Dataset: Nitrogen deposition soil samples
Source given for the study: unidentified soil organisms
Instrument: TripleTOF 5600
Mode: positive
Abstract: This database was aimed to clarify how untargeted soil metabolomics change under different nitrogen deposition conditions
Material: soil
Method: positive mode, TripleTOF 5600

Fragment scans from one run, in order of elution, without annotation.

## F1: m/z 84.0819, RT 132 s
mz,intensity
41.041,33
42.037,100
43.056,14
53.004,1
57.935,4
68.049,4

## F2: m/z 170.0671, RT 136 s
mz,intensity
56.974,4
68.984,100
78.034,15
86.989,16
86.994,5
87.974,5
92.047,11
110.013,6
112.012,30
115.053,25
115.061,19
127.035,10
142.057,14

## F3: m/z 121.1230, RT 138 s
mz,intensity
41.042,81
43.057,100
53.004,4
54.011,3
61.066,3
65.045,1
77.040,12
91.060,3

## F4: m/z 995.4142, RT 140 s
mz,intensity
127.041,7
159.066,13
163.058,4
177.077,100
178.076,2
194.102,8
353.146,64
385.177,17
529.218,36
737.309,24

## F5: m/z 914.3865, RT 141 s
mz,intensity
159.071,6
177.075,100
353.153,55
354.150,5
529.215,34

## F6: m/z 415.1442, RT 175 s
mz,intensity
145.066,19
167.069,5
173.056,21
207.062,17
220.865,6
233.073,12
233.087,18
261.075,100

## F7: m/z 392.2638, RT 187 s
mz,intensity
43.021,4
43.028,1
58.066,1
87.045,66
127.006,1
149.025,11
150.028,3
269.000,2
306.232,16
392.265,100

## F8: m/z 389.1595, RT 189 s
mz,intensity
73.045,15
74.048,15
79.055,15
91.054,33
119.052,19
123.083,19
151.036,49
167.069,100
178.060,84
191.078,71
196.073,32
235.064,26
251.970,36
268.002,19
293.069,20
329.096,21
356.067,54
356.083,16

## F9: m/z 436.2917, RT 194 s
mz,intensity
46.066,1
57.072,2
87.045,38
350.251,16
436.289,100

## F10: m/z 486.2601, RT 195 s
mz,intensity
72.081,1
89.108,1
117.034,4
145.029,28
149.059,2
177.055,100
217.054,1
248.130,6
248.147,1
265.154,69
291.124,3
291.137,2
441.203,79

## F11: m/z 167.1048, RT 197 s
mz,intensity
40.973,2
43.020,11
71.951,11
79.056,7
84.960,100
167.103,10

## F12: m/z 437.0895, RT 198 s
mz,intensity
137.060,9
161.061,11
215.083,6
218.072,13
219.078,18
222.078,7
233.098,7
246.082,13
247.077,29
248.085,10
261.094,8
263.073,14
274.066,18
279.104,21
289.085,23
307.094,100
321.110,24
339.122,28
